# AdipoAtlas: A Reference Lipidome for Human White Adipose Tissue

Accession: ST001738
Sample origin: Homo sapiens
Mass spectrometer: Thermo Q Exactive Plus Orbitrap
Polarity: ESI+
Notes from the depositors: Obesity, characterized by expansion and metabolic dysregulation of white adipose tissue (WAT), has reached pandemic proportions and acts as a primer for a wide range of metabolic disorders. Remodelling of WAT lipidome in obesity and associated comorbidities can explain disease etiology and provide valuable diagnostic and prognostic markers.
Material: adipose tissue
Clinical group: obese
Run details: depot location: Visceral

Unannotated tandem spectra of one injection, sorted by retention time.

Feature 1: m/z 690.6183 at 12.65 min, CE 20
- 59.0500  100%
- 394.3504  100%
- 117.0912  69%
- 393.3469  67%
- 129.1027  50%
- 412.3596  50%
- 175.1328  41%
- 411.3560  39%
- 233.1736  36%
- 434.3312  35%
- 115.0754  30%
- 171.1373  26%
- 552.5038  25%
- 57.0343  25%
- 574.4872  24%
- 433.3291  22%
- 87.0446  21%
- 101.0964  19%
- 89.0601  14%
- 133.0862  14%
- 184.0729  14%
- 73.0290  12%

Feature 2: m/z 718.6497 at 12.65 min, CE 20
- 59.0500  100%
- 117.0913  57%
- 175.1329  37%
- 233.1747  24%
- 57.0344  21%
- 115.0758  20%
- 101.0966  13%
- 108.0860  13%
- 87.0447  13%
- 291.2167  9%
- 577.5162  8%
- 184.0732  8%
- 157.1225  7%
- 99.0813  6%
- 60.0534  6%
- 407.2993  6%
- 262.1950  5%
- 97.0657  4%
- 204.1545  4%

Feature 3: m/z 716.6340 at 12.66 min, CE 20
- 101.0602  100%
- 59.0500  75%
- 460.3476  53%
- 117.0914  40%
- 600.5063  36%
- 459.3433  35%
- 438.3664  31%
- 434.3333  30%
- 488.3811  24%
- 133.0860  24%
- 433.3288  22%
- 518.4244  22%
- 133.0651  20%
- 89.0603  19%
- 516.4107  17%
- 233.1746  16%
- 120.9956  16%
- 175.1330  16%
- 578.5214  16%
- 437.3607  15%
- 179.1432  14%
- 416.3242  14%

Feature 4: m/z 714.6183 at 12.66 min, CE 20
- 59.0500  100%
- 117.0912  75%
- 175.1326  47%
- 115.0754  43%
- 101.0599  33%
- 233.1746  31%
- 57.0343  27%
- 440.3763  27%
- 99.0808  22%
- 551.5049  22%
- 439.3746  19%
- 157.1213  19%
- 73.0290  18%
- 87.0450  18%
- 459.1102  16%

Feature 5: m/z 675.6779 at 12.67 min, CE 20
- 59.0500  100%
- 117.0913  72%
- 71.0642  64%
- 175.1326  32%
- 379.3325  28%
- 115.0869  22%
- 233.1745  18%
- 115.0755  16%
- 57.0344  15%
- 397.3417  13%
- 99.0808  10%
- 118.0946  8%
- 101.0968  7%
- 60.0533  7%
- 87.0448  6%
- 166.1280  5%
- 176.1361  5%
- 89.0604  5%
- 108.0859  5%
- 291.2160  5%
- 173.1170  5%
- 133.0863  5%

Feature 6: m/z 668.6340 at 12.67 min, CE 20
- 59.0500  100%
- 117.0912  61%
- 199.1328  36%
- 175.1330  34%
- 233.1751  26%
- 57.0344  26%
- 215.1286  23%
- 87.0447  22%
- 369.2980  22%
- 227.1983  13%
- 89.1105  11%
- 133.0859  11%
- 563.4662  11%
- 115.0765  11%

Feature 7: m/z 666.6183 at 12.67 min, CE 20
- 59.0500  100%
- 117.0914  81%
- 554.3365  50%
- 610.4016  48%
- 175.1328  41%
- 553.3344  28%
- 233.1742  19%
- 497.2717  18%
- 115.0758  17%
- 57.0344  17%
- 498.2763  16%
- 609.3958  15%
- 87.0448  9%
- 177.1125  8%
- 118.0943  8%
- 311.2945  7%
- 175.1179  7%
- 60.0534  7%
- 176.1361  6%
- 101.0975  6%
- 546.7270  6%
- 237.7287  5%

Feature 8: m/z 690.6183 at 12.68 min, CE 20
- 59.0501  100%
- 394.3514  71%
- 393.3474  56%
- 117.0913  52%
- 129.1024  47%
- 175.1331  39%
- 412.3572  37%
- 434.3340  22%
- 574.4877  22%
- 411.3558  21%
- 233.1750  18%
- 87.0447  17%
- 171.1379  17%
- 115.0759  17%
- 433.3291  17%
- 552.5078  15%
- 108.0859  15%
- 291.2160  14%
- 57.0344  13%
- 73.0293  12%
- 157.1228  11%
- 101.0963  10%

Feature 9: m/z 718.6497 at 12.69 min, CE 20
- 59.0500  100%
- 117.0914  53%
- 175.1328  31%
- 233.1745  26%
- 115.0757  23%
- 57.0344  20%
- 99.0810  11%
- 101.0967  10%
- 184.0734  10%
- 291.2169  9%
- 87.0448  9%
- 577.5184  9%
- 108.0862  8%
- 137.1069  5%
- 157.1226  5%
- 101.0601  5%
- 89.0606  4%
- 166.1275  4%
- 159.1376  4%
- 133.0861  4%

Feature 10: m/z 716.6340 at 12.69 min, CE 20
- 101.0602  100%
- 460.3471  90%
- 600.5046  82%
- 59.0500  66%
- 459.3440  58%
- 133.0649  47%
- 117.0912  46%
- 578.5248  37%
- 438.3668  35%
- 433.3266  33%
- 434.3326  32%
- 416.3224  32%
- 488.3787  23%
- 437.3627  21%
- 120.9956  20%
- 518.4243  18%
- 572.4714  18%
- 179.1431  17%
- 487.3749  16%
- 133.0859  15%
- 87.0447  15%
- 516.4100  15%

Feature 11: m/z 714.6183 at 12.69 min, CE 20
- 59.0500  100%
- 117.0913  50%
- 175.1330  42%
- 101.0602  38%
- 440.3729  36%
- 57.0345  35%
- 581.5334  34%
- 441.3807  34%
- 115.0755  23%
- 99.0805  20%
- 551.5020  20%
- 412.3498  19%
- 438.3677  18%
- 464.3286  18%
- 233.1772  17%
- 101.0960  17%
- 496.4446  16%
- 224.2253  16%
- 66.9644  14%
- 93.1044  14%

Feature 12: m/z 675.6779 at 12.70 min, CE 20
- 59.0500  100%
- 117.0913  78%
- 175.1326  41%
- 379.3310  28%
- 233.1748  18%
- 115.0869  17%
- 115.0754  17%
- 397.3430  14%
- 57.0343  9%
- 118.0946  8%
- 99.0806  7%
- 393.3494  6%
- 87.0446  6%
- 101.0965  5%
- 407.3022  5%
- 60.0535  5%
- 176.1365  5%
- 177.1111  5%
- 140.9175  4%
- 108.0854  4%
- 194.0732  4%
